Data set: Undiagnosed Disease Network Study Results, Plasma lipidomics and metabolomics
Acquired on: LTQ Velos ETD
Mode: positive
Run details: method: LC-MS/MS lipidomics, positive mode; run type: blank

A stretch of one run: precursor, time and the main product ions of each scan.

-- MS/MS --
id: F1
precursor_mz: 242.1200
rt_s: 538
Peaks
* 225.1586	0.38
* 224.1986	1.00
* 207.1313	0.08
* 204.0120	0.06
* 200.0726	0.48
* 198.2109	0.16
* 184.1659	0.06
* 182.0758	0.38
* 172.0808	0.11
* 156.9431	0.06
* 151.1368	0.07
* 141.9197	0.06
* 111.0884	0.11
* 80.9474	0.18

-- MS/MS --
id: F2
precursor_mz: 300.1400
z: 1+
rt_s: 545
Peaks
* 283.2305	1.00
* 282.2883	0.82
* 280.8478	0.07
* 264.3266	0.20
* 258.2826	0.08
* 236.2667	0.07
* 226.2143	0.06
* 224.2281	0.12
* 215.1212	0.08
* 199.9894	0.05
* 188.9654	0.15
* 188.1928	0.06
* 168.0558	0.08
* 165.9377	0.10

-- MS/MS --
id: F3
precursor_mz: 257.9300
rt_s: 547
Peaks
* 242.2422	0.34
* 241.1786	1.00
* 240.2384	0.81
* 239.0710	0.28
* 230.1880	0.42
* 226.2702	0.16
* 214.9592	0.45
* 213.1535	0.65
* 211.1122	0.12
* 199.0797	0.29
* 195.1418	0.22
* 168.1211	0.34
* 167.1107	0.15
* 149.1767	0.21

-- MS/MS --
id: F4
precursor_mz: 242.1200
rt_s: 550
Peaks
* 225.1817	0.44
* 224.1440	0.80
* 214.1261	0.12
* 208.7736	0.08
* 206.1724	0.15
* 200.1458	0.87
* 182.1010	1.00
* 169.0546	0.03
* 166.1763	0.10
* 164.0991	0.07
* 160.0966	0.06
* 113.0995	0.02
* 109.1045	0.06

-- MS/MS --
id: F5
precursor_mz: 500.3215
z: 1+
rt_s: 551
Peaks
* 483.3653	1.00
* 482.4261	0.38
* 467.3632	0.11
* 465.4020	0.11
* 464.2324	0.18
* 455.0615	0.13
* 444.4181	0.11
* 442.2180	0.37
* 441.1943	0.10
* 440.1939	0.26
* 415.1397	0.76
* 363.8449	0.09
* 262.2520	0.10
* 175.0858	0.10

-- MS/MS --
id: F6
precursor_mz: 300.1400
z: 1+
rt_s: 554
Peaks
* 291.8690	0.15
* 283.2847	0.53
* 282.3133	1.00
* 272.2773	0.11
* 268.2000	0.17
* 255.2272	0.12
* 243.1166	0.16
* 240.0880	0.24
* 237.9852	0.10
* 199.9789	0.05
* 166.9288	0.06
* 114.0363	0.08
* 110.1327	0.05
* 80.1141	0.05

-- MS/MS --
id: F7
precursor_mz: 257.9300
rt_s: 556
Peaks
* 241.2704	1.00
* 240.2660	0.53
* 239.1641	0.18
* 232.9511	0.09
* 230.2015	0.12
* 229.1699	0.06
* 221.9447	0.06
* 214.9951	0.23
* 201.2468	0.06
* 199.2060	0.09
* 171.1461	0.06
* 156.0185	0.11
* 117.0134	0.05
* 85.0928	0.06

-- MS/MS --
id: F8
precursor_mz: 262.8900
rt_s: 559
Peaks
* 245.1345	1.00
* 244.2040	0.11
* 235.0732	0.05
* 227.1355	0.05
* 221.0346	0.05
* 217.1527	0.09
* 204.7729	0.06
* 179.1458	0.05
* 149.0737	0.04
* 135.1006	0.08
* 132.0524	0.97
* 109.0687	0.04
* 107.0860	0.05
* 105.0017	0.09

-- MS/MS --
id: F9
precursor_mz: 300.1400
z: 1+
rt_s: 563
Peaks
* 284.1708	0.09
* 283.3391	1.00
* 280.0076	0.05
* 265.0061	0.05
* 258.1631	0.06
* 254.1265	0.08
* 241.0485	0.05
* 238.9561	0.15
* 229.0287	0.07
* 227.1121	0.10
* 209.1305	0.09
* 165.1169	0.06
* 144.8332	0.05
* 140.1667	0.07

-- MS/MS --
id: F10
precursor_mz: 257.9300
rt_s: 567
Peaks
* 241.0939	0.82
* 240.1576	1.00
* 239.1510	0.45
* 229.2136	0.34
* 223.2365	0.18
* 217.1519	0.15
* 216.1840	0.16
* 214.0982	0.39
* 199.1232	0.35
* 198.1001	0.21
* 187.2117	0.27
* 183.1406	0.20
* 161.1583	0.13
* 133.0107	0.16

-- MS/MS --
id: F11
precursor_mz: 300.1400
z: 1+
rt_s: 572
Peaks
* 283.2477	1.00
* 281.9137	0.12
* 258.3039	0.04
* 255.2967	0.06
* 254.2050	0.16
* 245.0674	0.09
* 242.1477	0.13
* 238.1599	0.06
* 230.1931	0.11
* 226.1422	0.06
* 222.1195	0.05
* 215.1744	0.05
* 127.1022	0.09
* 98.0959	0.06

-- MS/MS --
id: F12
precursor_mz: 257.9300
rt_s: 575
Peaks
* 241.2144	1.00
* 240.1881	0.30
* 233.1675	0.09
* 216.1992	0.20
* 199.0930	0.19
* 198.1685	0.11
* 197.2295	0.14
* 184.0890	0.10
* 173.1709	0.09
* 147.1335	0.09
* 146.0690	0.13
* 144.9976	0.07
* 141.1125	0.17
* 90.0141	0.14

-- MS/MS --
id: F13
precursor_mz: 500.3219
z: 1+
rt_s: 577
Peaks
* 483.2570	1.00
* 482.1618	0.53
* 470.3044	0.07
* 465.2576	0.15
* 442.1804	0.18
* 441.2033	0.15
* 439.9700	0.28
* 437.0876	0.11
* 416.0616	0.06
* 415.0846	0.72
* 391.1808	0.09
* 385.4421	0.11
* 365.1847	0.05
* 227.0852	0.05

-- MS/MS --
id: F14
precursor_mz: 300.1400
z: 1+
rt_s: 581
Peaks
* 283.1857	1.00
* 282.2744	0.80
* 281.0338	0.18
* 268.3009	0.07
* 256.2153	0.09
* 242.0945	0.12
* 241.1027	0.10
* 240.0738	0.70
* 199.1734	0.14
* 193.9690	0.08
* 168.1656	0.10
* 156.9683	0.08
* 154.9304	0.07
* 140.1847	0.11

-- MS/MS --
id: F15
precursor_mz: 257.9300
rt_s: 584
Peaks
* 241.0438	0.96
* 240.2055	1.00
* 239.2359	0.40
* 230.2036	0.24
* 214.2635	0.23
* 213.2399	0.24
* 210.9972	0.19
* 199.1747	0.38
* 198.0231	0.57
* 197.0659	0.37
* 182.1635	0.17
* 173.1483	0.22
* 155.1682	0.18
* 129.0304	0.19

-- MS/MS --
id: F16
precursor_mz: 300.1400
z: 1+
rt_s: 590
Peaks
* 283.2326	1.00
* 282.2929	0.48
* 272.1370	0.17
* 264.2242	0.21
* 259.1776	0.30
* 258.0978	0.07
* 244.1653	0.13
* 240.1117	0.25
* 239.1913	0.13
* 214.9457	0.15
* 213.1451	0.05
* 199.0082	0.06
* 197.2402	0.17
* 145.1034	0.12

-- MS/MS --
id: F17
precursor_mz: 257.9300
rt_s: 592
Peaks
* 241.2712	1.00
* 240.1317	0.90
* 230.0126	0.22
* 206.1046	0.09
* 202.0795	0.09
* 199.1357	0.21
* 198.0189	0.19
* 192.1524	0.24
* 175.1873	0.08
* 168.1607	0.13
* 156.0436	0.16
* 128.9878	0.10
* 109.0624	0.07
* 60.0829	0.09

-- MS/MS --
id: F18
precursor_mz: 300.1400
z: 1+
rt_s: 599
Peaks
* 283.1895	1.00
* 282.3056	0.66
* 272.0830	0.05
* 263.0898	0.03
* 258.1656	0.03
* 240.2416	0.11
* 225.2428	0.03
* 214.1470	0.07
* 200.1807	0.04
* 184.2021	0.03
* 168.1076	0.16
* 139.8592	0.02
* 123.8675	0.03
* 80.9891	0.04

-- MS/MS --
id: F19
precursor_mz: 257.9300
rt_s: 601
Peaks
* 241.2106	1.00
* 240.2426	0.47
* 239.2706	0.33
* 231.7615	0.16
* 227.2496	0.12
* 221.0873	0.13
* 216.0077	0.19
* 214.9933	0.19
* 212.2121	0.12
* 183.1015	0.26
* 181.1648	0.19
* 173.0399	0.12
* 169.8332	0.20
* 131.8965	0.11

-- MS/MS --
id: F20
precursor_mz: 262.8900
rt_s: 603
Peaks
* 246.1355	0.03
* 244.7209	0.20
* 219.1693	0.03
* 204.0930	0.02
* 189.1449	0.04
* 187.9730	0.02
* 179.0608	0.04
* 163.0931	0.04
* 149.0866	0.03
* 146.1280	0.05
* 139.1032	0.02
* 132.0294	1.00
* 121.1096	0.05
* 73.0498	0.02

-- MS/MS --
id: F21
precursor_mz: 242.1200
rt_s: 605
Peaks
* 225.2235	0.29
* 224.0804	1.00
* 207.0863	0.15
* 206.1618	0.15
* 200.1136	0.63
* 196.1734	0.27
* 184.1320	0.15
* 182.0896	0.42
* 179.1758	0.11
* 164.1746	0.09
* 158.9196	0.16
* 157.9646	0.18
* 95.0455	0.08
* 80.9247	0.10

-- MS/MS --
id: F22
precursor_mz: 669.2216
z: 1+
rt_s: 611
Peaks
* 660.1549	0.23
* 651.4589	0.90
* 650.5454	0.27
* 611.6492	0.32
* 610.8548	0.24
* 609.2725	0.16
* 606.3116	0.32
* 584.0364	1.00
* 575.7366	0.26
* 571.1689	0.28
* 519.0947	0.19
* 357.0851	0.18
* 312.1997	0.20
* 298.7795	0.22

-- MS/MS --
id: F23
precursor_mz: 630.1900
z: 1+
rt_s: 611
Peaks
* 613.2329	0.14
* 612.3133	0.31
* 595.0421	0.61
* 447.0692	0.49
* 444.9579	0.13
* 373.0101	1.00
* 372.0870	0.42
* 371.0406	0.55
* 356.9648	0.27
* 355.0559	0.20
* 225.0517	0.20
* 224.0428	0.18
* 223.1048	0.33
* 207.0088	0.17

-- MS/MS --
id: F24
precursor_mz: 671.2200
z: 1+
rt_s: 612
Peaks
* 654.5626	0.33
* 653.2946	1.00
* 635.2679	0.15
* 613.2341	0.27
* 611.3680	0.32
* 608.2167	0.27
* 586.2003	0.43
* 577.0148	0.12
* 556.6543	0.15
* 553.3989	0.18
* 541.0820	0.11
* 535.1964	0.11
* 533.3002	0.11
* 448.9133	0.10

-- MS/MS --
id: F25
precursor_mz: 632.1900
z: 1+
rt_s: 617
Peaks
* 622.9191	0.31
* 614.3791	0.74
* 613.4363	0.66
* 597.1818	1.00
* 547.2489	0.51
* 449.0534	0.84
* 448.1183	0.33
* 447.0356	0.67
* 375.0515	0.85
* 373.0943	0.73
* 372.1221	0.70
* 357.0891	0.59
* 225.1007	0.60
* 224.1012	0.32

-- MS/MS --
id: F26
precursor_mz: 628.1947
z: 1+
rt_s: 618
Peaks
* 611.3951	0.09
* 610.6072	0.09
* 609.3253	0.03
* 593.0956	0.38
* 592.0702	0.06
* 445.1077	0.44
* 429.2211	0.05
* 415.2607	0.04
* 389.1771	0.03
* 371.1049	1.00
* 355.0954	0.44
* 225.0456	0.07
* 223.0342	0.42
* 207.1095	0.06

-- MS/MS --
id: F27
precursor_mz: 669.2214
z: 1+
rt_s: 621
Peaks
* 652.4625	0.22
* 651.4908	1.00
* 650.7036	0.29
* 635.1906	0.23
* 633.7991	0.20
* 610.1697	0.17
* 609.2139	0.31
* 583.9903	0.63
* 569.3034	0.17
* 551.4702	0.16
* 498.9286	0.22
* 371.0382	0.16
* 343.1927	0.22
* 253.2429	0.16

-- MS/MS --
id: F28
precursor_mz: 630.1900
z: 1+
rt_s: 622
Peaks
* 612.6649	1.00
* 611.3371	0.64
* 595.2075	0.99
* 594.3804	0.44
* 545.3099	0.56
* 500.1072	0.30
* 447.1353	0.56
* 445.0438	0.23
* 373.1295	0.95
* 371.0943	0.58
* 357.0761	0.25
* 355.1977	0.25
* 224.0159	0.36
* 223.0446	0.57

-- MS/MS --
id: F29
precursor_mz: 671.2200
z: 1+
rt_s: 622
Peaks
* 654.4759	0.63
* 653.5685	0.67
* 652.7665	0.29
* 635.3811	0.40
* 626.4127	0.27
* 611.2684	0.30
* 586.9575	0.47
* 585.9631	1.00
* 556.5504	0.54
* 531.0486	0.29
* 469.5539	0.26
* 457.2116	0.35
* 423.2184	0.30
* 365.8420	0.28

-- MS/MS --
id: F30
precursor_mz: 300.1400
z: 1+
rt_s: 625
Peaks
* 283.1347	1.00
* 281.9855	0.16
* 269.3174	0.10
* 265.0225	0.05
* 259.1615	0.09
* 256.1624	0.14
* 241.2491	0.10
* 240.0081	0.12
* 182.1009	0.05
* 166.7968	0.06
* 140.0142	0.11
* 125.1163	0.10
* 123.1448	0.06
* 100.1088	0.07

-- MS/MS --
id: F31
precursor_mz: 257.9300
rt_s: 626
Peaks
* 241.0536	1.00
* 240.1609	0.82
* 239.0602	0.17
* 223.8334	0.08
* 223.0970	0.09
* 216.7784	0.07
* 214.9680	0.13
* 199.1958	0.08
* 197.1501	0.08
* 181.0771	0.08
* 151.0905	0.07
* 137.0005	0.10
* 132.9836	0.15
* 128.9177	0.06

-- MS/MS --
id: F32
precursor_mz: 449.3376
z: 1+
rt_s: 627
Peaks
* 442.1780	0.07
* 432.1536	0.08
* 404.1203	0.07
* 368.8318	0.09
* 337.2968	0.07
* 328.8344	1.00
* 140.8273	0.08
* 109.1018	0.13
* 108.8937	0.07
* 103.8626	0.09
* 93.1247	0.07

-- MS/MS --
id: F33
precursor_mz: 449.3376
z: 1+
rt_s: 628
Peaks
* 440.3757	0.25
* 432.0841	0.25
* 431.2877	1.00
* 421.4364	0.08
* 413.3771	0.10
* 407.3036	0.11
* 391.1274	0.16
* 389.3156	0.34
* 369.1196	0.15
* 363.9825	0.14
* 361.2502	0.15
* 351.0724	0.13
* 329.0540	0.09
* 239.1033	0.12

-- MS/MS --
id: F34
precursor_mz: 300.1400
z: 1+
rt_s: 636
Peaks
* 283.2006	1.00
* 282.2203	0.45
* 265.2956	0.27
* 256.2578	0.08
* 245.1509	0.23
* 241.0149	0.39
* 240.1060	0.33
* 239.2331	0.12
* 225.2490	0.22
* 222.0264	0.16
* 201.0911	0.09
* 190.1893	0.12
* 168.0396	0.27
* 111.0643	0.12

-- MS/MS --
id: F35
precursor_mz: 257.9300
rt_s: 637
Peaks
* 241.2109	0.85
* 240.2337	1.00
* 223.1565	0.12
* 222.2099	0.15
* 216.8642	0.15
* 216.1682	0.21
* 200.9740	0.22
* 198.9337	0.26
* 197.9826	0.59
* 196.9525	0.31
* 173.1516	0.14
* 169.0100	0.27
* 123.1257	0.22
* 81.0302	0.16

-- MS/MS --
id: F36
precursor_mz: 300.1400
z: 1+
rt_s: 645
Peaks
* 283.2451	1.00
* 282.2639	0.51
* 277.2387	0.11
* 259.2405	0.24
* 258.1740	0.27
* 255.1248	0.11
* 242.1913	0.26
* 224.1713	0.05
* 214.8731	0.12
* 195.1837	0.06
* 192.2307	0.11
* 165.0099	0.06
* 125.0327	0.11
* 114.0814	0.05

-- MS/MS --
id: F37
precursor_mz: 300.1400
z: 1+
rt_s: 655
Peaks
* 291.2543	0.04
* 288.6833	0.08
* 283.3020	1.00
* 282.3473	0.39
* 270.1797	0.09
* 264.2915	0.06
* 258.0410	0.14
* 245.1783	0.05
* 240.0207	0.19
* 237.7273	0.06
* 226.1679	0.07
* 215.2050	0.07
* 147.1673	0.05
* 83.0655	0.17

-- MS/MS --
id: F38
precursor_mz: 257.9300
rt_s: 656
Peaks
* 241.0971	1.00
* 240.2697	0.60
* 239.1645	0.38
* 230.2730	0.54
* 222.1094	0.18
* 217.1097	0.10
* 216.2437	0.40
* 214.0192	0.07
* 213.0996	0.40
* 185.0562	0.08
* 171.1425	0.11
* 155.1348	0.13
* 147.0161	0.11
* 136.9841	0.11

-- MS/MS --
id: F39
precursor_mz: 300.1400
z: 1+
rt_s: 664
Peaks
* 283.2683	1.00
* 265.1695	0.20
* 264.2319	0.04
* 256.3048	0.03
* 254.3065	0.11
* 244.2585	0.06
* 240.9024	0.25
* 226.1374	0.13
* 217.1335	0.05
* 214.9805	0.09
* 200.0775	0.22
* 186.0994	0.04
* 139.8652	0.05
* 123.1302	0.05

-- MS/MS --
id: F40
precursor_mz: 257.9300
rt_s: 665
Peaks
* 241.2031	1.00
* 240.2139	0.37
* 239.1267	0.21
* 223.1198	0.08
* 222.0696	0.09
* 215.1707	0.12
* 213.1346	0.08
* 200.9731	0.15
* 199.1904	0.09
* 198.0686	0.08
* 171.1925	0.19
* 128.9956	0.13
* 115.0618	0.11
* 105.0091	0.08

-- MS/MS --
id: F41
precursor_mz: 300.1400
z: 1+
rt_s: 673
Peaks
* 283.3218	1.00
* 281.1307	0.08
* 272.3192	0.19
* 258.1104	0.41
* 241.1833	0.24
* 240.0777	0.09
* 237.1890	0.15
* 226.1936	0.15
* 214.8380	0.06
* 212.0202	0.07
* 169.9167	0.11
* 142.9546	0.11
* 111.0698	0.19
* 98.1185	0.07

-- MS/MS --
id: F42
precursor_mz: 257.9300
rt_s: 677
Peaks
* 241.1996	0.80
* 240.1383	1.00
* 239.1621	0.20
* 230.1160	0.08
* 226.2704	0.15
* 216.0138	0.18
* 215.0323	0.35
* 198.2184	0.21
* 197.1298	0.12
* 183.1963	0.16
* 178.0241	0.08
* 145.0315	0.13
* 128.0309	0.18
* 81.1024	0.16

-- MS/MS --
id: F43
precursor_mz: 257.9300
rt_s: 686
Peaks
* 241.1473	1.00
* 239.2074	0.30
* 223.1507	0.29
* 217.1752	0.14
* 214.9143	0.48
* 197.8764	0.24
* 197.1021	0.13
* 195.1405	0.15
* 183.2221	0.24
* 181.1449	0.10
* 171.1409	0.21
* 159.0828	0.28
* 148.0708	0.12
* 71.0283	0.14

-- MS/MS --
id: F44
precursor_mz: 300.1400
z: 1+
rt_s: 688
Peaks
* 283.3143	1.00
* 282.1754	0.24
* 268.7280	0.05
* 265.0313	0.09
* 257.1143	0.09
* 250.9785	0.04
* 241.2025	0.07
* 238.2368	0.09
* 180.8647	0.12
* 171.0294	0.05
* 168.0874	0.11
* 158.9919	0.04
* 137.1303	0.04
* 101.1128	0.14

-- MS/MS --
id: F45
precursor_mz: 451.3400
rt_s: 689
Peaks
* 434.2621	0.25
* 433.1976	1.00
* 428.0764	0.09
* 415.2308	0.12
* 410.0605	0.14
* 409.3323	0.09
* 407.2172	0.10
* 393.0982	0.20
* 392.3578	0.15
* 391.3607	0.37
* 367.0309	0.11
* 365.9510	0.13
* 339.2972	0.10
* 284.8488	0.10

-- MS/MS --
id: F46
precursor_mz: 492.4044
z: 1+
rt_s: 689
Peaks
* 425.8037	0.24
* 407.7960	0.64
* 373.1271	0.12
* 372.1664	0.57
* 340.8278	0.27
* 335.1172	0.35
* 322.8172	1.00
* 317.1070	0.33
* 222.9926	0.19
* 210.8819	0.12
* 204.9816	0.35
* 175.1124	0.23
* 164.9204	0.28
* 128.9536	0.13

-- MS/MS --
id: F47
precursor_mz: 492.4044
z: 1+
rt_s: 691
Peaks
* 484.3844	0.30
* 483.6903	0.89
* 475.1057	0.30
* 474.3106	1.00
* 456.3193	0.08
* 450.2383	0.11
* 433.1800	0.16
* 432.2630	0.15
* 407.1656	0.14
* 380.0909	0.28
* 373.2027	0.07
* 372.2668	0.08
* 357.1190	0.08
* 316.9220	0.18

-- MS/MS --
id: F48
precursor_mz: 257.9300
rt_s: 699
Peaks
* 241.2697	0.55
* 240.1347	1.00
* 230.1995	0.15
* 222.2112	0.09
* 215.0000	0.45
* 214.0528	0.07
* 211.1925	0.09
* 198.1394	0.36
* 197.0494	0.15
* 189.1996	0.07
* 171.0985	0.11
* 147.1550	0.10
* 97.1033	0.08
* 75.0939	0.08

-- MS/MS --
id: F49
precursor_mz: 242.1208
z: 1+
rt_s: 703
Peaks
* 225.9395	0.09
* 225.2591	0.53
* 224.1253	1.00
* 214.1720	0.24
* 201.9730	0.17
* 200.0759	0.33
* 184.2272	0.12
* 182.0324	0.50
* 158.0437	0.16
* 156.1707	0.09
* 150.1515	0.11
* 135.0526	0.13
* 108.1152	0.11
* 81.0165	0.15

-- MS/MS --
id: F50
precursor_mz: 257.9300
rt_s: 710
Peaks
* 241.1472	1.00
* 240.1352	0.34
* 239.2223	0.12
* 223.1304	0.18
* 215.1230	0.41
* 201.1820	0.07
* 198.1143	0.09
* 184.1879	0.11
* 182.9125	0.20
* 169.1293	0.28
* 166.0847	0.10
* 151.1745	0.15
* 117.1229	0.14
* 106.1229	0.14

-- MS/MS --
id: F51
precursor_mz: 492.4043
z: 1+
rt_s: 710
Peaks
* 474.4704	0.19
* 471.2490	0.17
* 425.8079	0.33
* 407.7955	0.98
* 372.1659	0.49
* 357.1472	0.27
* 340.8285	0.32
* 335.1147	0.29
* 322.8166	1.00
* 317.1086	0.21
* 204.9818	0.22
* 175.1122	0.17
* 164.9200	0.29
* 133.0861	0.25

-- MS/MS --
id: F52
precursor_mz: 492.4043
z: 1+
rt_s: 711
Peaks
* 484.3766	0.25
* 475.1420	0.32
* 474.4299	1.00
* 462.1805	0.10
* 460.2719	0.10
* 433.1695	0.20
* 432.3393	0.13
* 431.6566	0.10
* 407.9872	0.10
* 380.0423	0.16
* 373.1640	0.12
* 372.2491	0.15
* 317.1321	0.21
* 236.2002	0.11

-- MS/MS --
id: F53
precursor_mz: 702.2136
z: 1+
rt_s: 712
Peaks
* 429.0894	0.17
* 359.0307	0.19
* 358.2427	0.07
* 355.0704	1.00
* 341.0175	0.32
* 334.2033	0.07
* 299.0620	0.18
* 285.0103	0.29
* 281.0523	0.27
* 267.0021	0.12
* 225.0420	0.13
* 223.9375	0.08
* 223.0647	0.31
* 133.0852	0.09

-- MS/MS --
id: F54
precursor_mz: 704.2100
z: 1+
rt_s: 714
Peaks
* 669.0518	0.90
* 668.0504	0.17
* 447.1091	1.00
* 446.1147	0.33
* 445.0150	0.44
* 431.0273	0.69
* 430.0160	0.17
* 429.0133	0.24
* 373.0291	0.42
* 371.0513	0.26
* 357.1026	0.26
* 356.1459	0.15
* 355.0214	0.17
* 223.0570	0.17

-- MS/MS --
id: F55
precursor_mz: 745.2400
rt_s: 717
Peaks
* 728.0400	0.26
* 727.2992	1.00
* 713.1141	0.39
* 709.3661	0.19
* 687.0380	0.19
* 685.1511	0.50
* 660.0347	0.34
* 615.6877	0.30
* 557.2734	0.19
* 489.2479	0.29
* 415.2307	0.26
* 368.1170	0.18
* 357.3802	0.22
* 353.2711	0.21

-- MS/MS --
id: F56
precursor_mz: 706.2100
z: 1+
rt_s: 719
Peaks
* 687.3691	0.23
* 670.9891	0.86
* 449.1075	0.63
* 448.0878	0.37
* 447.0315	1.00
* 433.0117	0.58
* 432.1185	0.48
* 431.0339	0.62
* 430.0947	0.23
* 374.0645	0.23
* 372.9922	0.40
* 371.1012	0.22
* 358.0614	0.35
* 357.0234	0.45

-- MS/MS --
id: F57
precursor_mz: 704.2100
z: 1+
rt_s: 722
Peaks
* 686.3738	0.19
* 669.1074	0.93
* 653.0026	0.17
* 447.1466	0.75
* 446.1913	0.43
* 445.1107	0.37
* 431.0398	1.00
* 430.0186	0.31
* 429.1730	0.39
* 373.2026	0.46
* 371.1587	0.32
* 357.0556	0.30
* 356.1032	0.25
* 225.1048	0.15

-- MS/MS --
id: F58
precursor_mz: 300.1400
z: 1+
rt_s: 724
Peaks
* 283.3027	1.00
* 282.2076	0.41
* 266.2549	0.07
* 256.0834	0.07
* 254.2982	0.18
* 239.9944	0.16
* 229.2621	0.08
* 221.8125	0.08
* 212.0460	0.08
* 198.8886	0.16
* 170.0613	0.09
* 138.0975	0.13
* 135.1720	0.11
* 88.9955	0.09

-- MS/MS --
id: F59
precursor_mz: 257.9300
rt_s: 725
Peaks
* 240.2835	1.00
* 239.1688	0.74
* 217.0510	0.23
* 216.1437	0.54
* 212.2133	0.14
* 200.7967	0.60
* 198.1175	0.36
* 197.0654	0.27
* 186.1638	0.31
* 184.0045	0.71
* 178.1877	0.25
* 171.0134	0.44
* 143.1112	0.20
* 103.0961	0.27

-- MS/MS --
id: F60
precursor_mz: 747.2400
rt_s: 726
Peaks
* 730.5647	0.54
* 729.6402	1.00
* 728.9164	0.29
* 712.5983	0.11
* 711.2373	0.11
* 703.2358	0.15
* 687.1562	0.34
* 685.7203	0.11
* 684.3624	0.17
* 663.0586	0.19
* 661.9756	0.20
* 649.0483	0.12
* 547.2618	0.17
* 357.2140	0.22

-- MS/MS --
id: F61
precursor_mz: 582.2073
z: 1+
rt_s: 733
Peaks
* 471.9420	0.26
* 322.2078	0.27
* 294.2262	0.22
* 293.7660	0.26
* 283.2619	1.00
* 257.2320	0.24
* 240.2283	0.24
* 196.9599	0.30
* 195.0950	0.20
* 195.0836	0.22

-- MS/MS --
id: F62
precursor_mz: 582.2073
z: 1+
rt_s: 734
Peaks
* 573.0404	0.09
* 570.8088	0.04
* 565.2446	0.25
* 564.1459	0.22
* 545.3267	0.06
* 524.2678	0.07
* 522.9506	0.05
* 521.9991	0.10
* 520.2850	0.04
* 519.0900	1.00
* 517.9761	0.07
* 503.1329	0.06
* 497.0870	0.15
* 371.1010	0.17

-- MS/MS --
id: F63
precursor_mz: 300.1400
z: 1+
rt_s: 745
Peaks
* 283.0944	0.84
* 282.1304	1.00
* 269.2709	0.07
* 268.1317	0.10
* 264.2220	0.15
* 259.1717	0.08
* 258.1711	0.19
* 242.2070	0.08
* 240.2125	0.19
* 239.2292	0.10
* 215.0305	0.32
* 188.0862	0.10
* 137.1139	0.08
* 111.0430	0.11

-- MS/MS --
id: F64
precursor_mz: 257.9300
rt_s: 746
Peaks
* 241.0766	0.65
* 240.2830	1.00
* 230.1400	0.09
* 228.1567	0.09
* 226.2649	0.14
* 223.1773	0.16
* 213.0605	0.19
* 212.1953	0.07
* 205.0222	0.07
* 201.1938	0.34
* 199.1559	0.19
* 146.1583	0.09
* 143.1051	0.10
* 105.9500	0.07

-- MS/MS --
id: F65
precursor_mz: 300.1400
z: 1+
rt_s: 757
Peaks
* 283.1533	1.00
* 282.2493	0.67
* 276.9770	0.09
* 270.2896	0.16
* 264.9884	0.13
* 264.2110	0.09
* 258.1404	0.11
* 254.0519	0.15
* 240.1846	0.23
* 215.1986	0.08
* 212.1573	0.17
* 207.1303	0.19
* 200.0293	0.14
* 199.1097	0.16

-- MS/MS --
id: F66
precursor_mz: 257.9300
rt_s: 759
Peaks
* 241.1155	1.00
* 240.1190	0.76
* 239.2616	0.16
* 231.2619	0.13
* 216.1267	0.23
* 215.1650	0.10
* 205.0562	0.09
* 198.2033	0.20
* 195.9432	0.20
* 184.0846	0.15
* 171.1795	0.12
* 169.8017	0.11
* 168.0826	0.09
* 90.0049	0.11

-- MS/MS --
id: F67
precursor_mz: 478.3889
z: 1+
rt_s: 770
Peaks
* 461.3380	0.44
* 460.2715	1.00
* 443.2430	0.11
* 434.3920	0.10
* 415.0516	0.11
* 405.2101	0.14
* 393.9999	0.21
* 392.9930	0.28
* 391.2329	0.20
* 359.2397	0.08
* 358.3003	0.12
* 357.2065	0.23
* 349.3450	0.10
* 297.0180	0.08

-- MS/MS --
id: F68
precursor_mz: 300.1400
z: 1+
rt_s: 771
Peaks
* 283.1464	1.00
* 282.2521	0.11
* 281.1712	0.10
* 267.1814	0.08
* 264.9245	0.06
* 258.0841	0.12
* 256.2936	0.08
* 255.0838	0.15
* 245.0066	0.10
* 225.9843	0.10
* 199.1302	0.06
* 155.0768	0.09
* 143.0241	0.07
* 124.0190	0.09

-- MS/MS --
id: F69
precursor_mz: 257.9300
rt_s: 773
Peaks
* 241.1469	1.00
* 240.1888	0.51
* 239.2307	0.36
* 229.0814	0.12
* 222.2136	0.12
* 216.1831	0.16
* 214.8368	0.24
* 212.1185	0.19
* 202.1963	0.11
* 158.0318	0.12
* 152.9937	0.14
* 138.1725	0.11
* 90.0086	0.21
* 71.9267	0.14

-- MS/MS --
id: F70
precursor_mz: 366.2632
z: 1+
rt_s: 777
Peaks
* 350.0089	0.07
* 349.2989	1.00
* 348.3292	0.87
* 331.2543	0.24
* 330.2188	0.13
* 325.0555	0.11
* 322.3520	0.09
* 321.3668	0.08
* 310.3573	0.13
* 307.1130	0.10
* 306.1408	0.28
* 282.0708	0.14
* 254.1724	0.10
* 234.1218	0.07

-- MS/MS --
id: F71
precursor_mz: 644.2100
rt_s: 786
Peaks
* 553.0269	0.36
* 357.0687	1.00
* 349.2004	0.40
* 349.0226	0.40
* 264.0522	0.32
* 242.0902	0.39
* 211.0002	0.45
* 133.0865	0.89
* 114.0785	0.37
* 90.0223	0.35

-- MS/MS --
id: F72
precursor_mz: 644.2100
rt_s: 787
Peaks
* 627.4929	0.30
* 626.3280	0.25
* 609.2338	0.25
* 595.2126	1.00
* 594.5355	0.56
* 559.1499	0.24
* 459.2661	0.25
* 447.0669	0.25
* 373.0876	0.44
* 371.1125	0.25
* 357.0743	0.47
* 356.1436	0.16
* 355.0510	0.31
* 223.0261	0.17

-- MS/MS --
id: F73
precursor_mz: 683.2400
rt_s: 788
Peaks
* 666.4611	0.28
* 665.3829	0.92
* 664.4896	0.38
* 625.2935	0.24
* 624.4559	0.53
* 623.3691	0.36
* 622.6595	0.33
* 620.0507	0.21
* 599.0142	0.53
* 597.9176	1.00
* 594.8970	0.21
* 584.8080	0.27
* 547.3715	0.31
* 371.1159	0.24

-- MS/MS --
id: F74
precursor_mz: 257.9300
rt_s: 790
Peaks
* 241.2032	1.00
* 240.2244	0.59
* 239.2011	0.25
* 230.1617	0.21
* 216.2290	0.19
* 215.2000	0.09
* 198.1641	0.16
* 196.0554	0.11
* 190.1275	0.12
* 173.1646	0.13
* 163.1791	0.10
* 145.1336	0.14
* 125.0113	0.08
* 99.1131	0.08

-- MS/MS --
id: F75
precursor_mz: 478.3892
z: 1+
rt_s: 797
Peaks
* 469.6833	0.22
* 461.3755	0.58
* 460.2784	1.00
* 421.1649	0.27
* 420.3062	0.12
* 419.1973	0.32
* 418.3403	0.23
* 405.3496	0.13
* 393.0364	0.12
* 391.1982	0.19
* 357.0339	0.15
* 349.2970	0.12
* 297.2962	0.12
* 168.0488	0.11

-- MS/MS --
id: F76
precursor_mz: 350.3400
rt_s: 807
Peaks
* 333.2479	0.04
* 332.1881	0.07
* 308.1697	0.03
* 294.3294	0.03
* 266.0448	0.02
* 218.9056	0.03
* 218.1042	1.00
* 196.1192	0.03
* 171.9713	0.02
* 171.0362	0.98
* 154.1035	0.03
* 143.1572	0.05
* 115.0758	0.02
* 112.1274	0.02

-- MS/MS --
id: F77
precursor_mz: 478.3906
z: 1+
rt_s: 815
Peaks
* 461.3099	0.94
* 460.3250	1.00
* 459.4158	0.14
* 437.2541	0.11
* 435.2057	0.09
* 421.1175	0.19
* 419.2383	0.25
* 418.2262	0.12
* 405.3068	0.12
* 396.9781	0.09
* 392.9385	0.15
* 391.4078	0.23
* 357.0483	0.17
* 167.9982	0.13

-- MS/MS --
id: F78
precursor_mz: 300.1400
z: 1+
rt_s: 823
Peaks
* 283.1765	1.00
* 282.2902	0.41
* 276.0855	0.05
* 258.9882	0.08
* 256.1742	0.05
* 254.2686	0.06
* 214.8715	0.07
* 204.0391	0.10
* 200.1361	0.06
* 191.1775	0.09
* 162.1919	0.06
* 132.9179	0.05
* 109.0370	0.11
* 106.0289	0.05

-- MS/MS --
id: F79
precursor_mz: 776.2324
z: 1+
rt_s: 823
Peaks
* 429.0896	0.09
* 415.0380	0.06
* 371.1026	0.06
* 359.0288	0.27
* 355.0702	1.00
* 341.0176	0.35
* 299.0615	0.23
* 285.0097	0.27
* 281.0516	0.29
* 266.9992	0.11
* 225.0430	0.09
* 223.0636	0.19
* 221.0854	0.03
* 149.0449	0.13

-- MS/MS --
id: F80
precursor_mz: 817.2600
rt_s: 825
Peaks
* 800.6140	0.38
* 799.5986	1.00
* 798.8603	0.26
* 759.2762	0.10
* 757.3885	0.11
* 753.4562	0.07
* 732.8732	0.08
* 732.0001	0.11
* 609.4944	0.06
* 560.3150	0.09
* 548.3378	0.08
* 459.2352	0.11
* 353.2066	0.07
* 337.2964	0.06

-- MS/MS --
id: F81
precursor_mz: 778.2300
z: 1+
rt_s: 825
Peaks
* 361.0251	0.23
* 359.0295	0.34
* 357.0679	0.81
* 356.0710	0.56
* 355.0705	1.00
* 343.0159	0.35
* 341.0184	0.26
* 299.0608	0.34
* 285.0106	0.43
* 282.0518	0.23
* 281.0512	0.37
* 225.0447	0.23
* 223.0644	0.30
* 149.0449	0.28

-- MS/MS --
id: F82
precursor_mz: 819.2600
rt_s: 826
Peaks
* 801.7150	0.90
* 800.9157	0.75
* 783.4165	0.27
* 777.2288	0.16
* 775.0883	0.20
* 761.1288	0.48
* 734.1058	1.00
* 726.4889	0.15
* 718.2015	0.23
* 605.2930	0.76
* 550.6592	0.18
* 507.3818	0.21
* 456.7134	0.24
* 246.1492	0.17

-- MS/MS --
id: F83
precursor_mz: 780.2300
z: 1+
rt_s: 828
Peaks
* 744.8928	1.00
* 506.9706	0.27
* 506.0182	0.14
* 505.0430	0.25
* 446.9695	0.15
* 433.0002	0.12
* 432.0011	0.11
* 431.0873	0.18
* 372.9942	0.20
* 370.9904	0.08
* 356.9462	0.12
* 298.9780	0.09
* 282.9117	0.12
* 281.0684	0.09

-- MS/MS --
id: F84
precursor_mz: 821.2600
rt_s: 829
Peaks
* 803.6111	1.00
* 802.2974	0.39
* 779.4721	0.31
* 775.5853	0.43
* 763.3879	0.35
* 747.4609	0.42
* 737.3008	0.29
* 736.4977	0.50
* 735.8078	0.68
* 719.9364	0.32
* 673.2117	0.27
* 473.3855	0.33
* 443.1343	0.35
* 397.0488	0.28

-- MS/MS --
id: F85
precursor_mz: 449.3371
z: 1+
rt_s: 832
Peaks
* 440.3776	0.13
* 432.8652	0.39
* 431.2563	1.00
* 413.3011	0.14
* 393.2466	0.09
* 391.4726	0.07
* 389.1581	0.28
* 387.1743	0.17
* 386.0437	0.16
* 369.1726	0.08
* 365.0696	0.09
* 364.1077	0.10
* 265.2782	0.08
* 122.9485	0.07

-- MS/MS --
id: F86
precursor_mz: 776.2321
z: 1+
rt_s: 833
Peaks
* 429.0869	0.12
* 415.0371	0.05
* 371.1028	0.06
* 359.0289	0.27
* 355.0704	1.00
* 341.0179	0.31
* 299.0616	0.25
* 285.0099	0.27
* 281.0511	0.36
* 266.9984	0.11
* 225.0430	0.11
* 223.0638	0.21
* 207.0329	0.04
* 149.0449	0.10

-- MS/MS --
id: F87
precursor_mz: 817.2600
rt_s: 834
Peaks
* 800.6516	0.45
* 799.6112	1.00
* 798.9257	0.44
* 789.8050	0.18
* 732.3929	0.27
* 699.8885	0.19
* 696.7864	0.14
* 647.3880	0.20
* 638.3843	0.15
* 632.7775	0.14
* 559.6268	0.14
* 512.1869	0.17
* 414.8946	0.15
* 343.0337	0.17

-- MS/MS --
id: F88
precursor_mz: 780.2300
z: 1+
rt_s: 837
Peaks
* 762.6447	0.20
* 745.1470	1.00
* 744.4413	0.25
* 721.5705	0.26
* 694.9460	0.18
* 507.0258	0.28
* 506.0540	0.21
* 505.0403	0.40
* 449.1782	0.16
* 447.0738	0.16
* 431.0173	0.26
* 373.0554	0.22
* 357.0713	0.19
* 283.0170	0.27

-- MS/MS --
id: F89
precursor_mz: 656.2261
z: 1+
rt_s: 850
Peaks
* 614.4089	0.07
* 416.1667	0.06
* 386.0224	0.06
* 355.0703	1.00
* 341.0168	0.12
* 328.8342	0.11
* 322.8182	0.10
* 299.0632	0.17
* 289.9685	0.06
* 285.0113	0.17
* 281.0517	0.18
* 223.0646	0.10
* 152.8583	0.06
* 149.0441	0.07

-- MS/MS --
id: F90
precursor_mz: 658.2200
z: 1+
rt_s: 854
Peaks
* 641.3889	1.00
* 639.7418	0.12
* 598.0048	0.14
* 595.1207	0.93
* 594.3403	0.25
* 573.0950	0.18
* 459.3993	0.36
* 447.1944	0.23
* 373.1883	0.35
* 372.2786	0.12
* 371.1920	0.20
* 357.0482	0.59
* 356.1096	0.20
* 355.0561	0.24

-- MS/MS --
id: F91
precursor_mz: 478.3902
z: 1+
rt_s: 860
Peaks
* 461.2265	0.63
* 460.2535	1.00
* 445.9389	0.12
* 442.2540	0.10
* 420.4949	0.24
* 419.0983	0.29
* 417.7549	0.11
* 394.0127	0.11
* 393.1050	0.14
* 391.2965	0.22
* 359.2525	0.08
* 358.1720	0.10
* 343.2295	0.10
* 279.2252	0.08
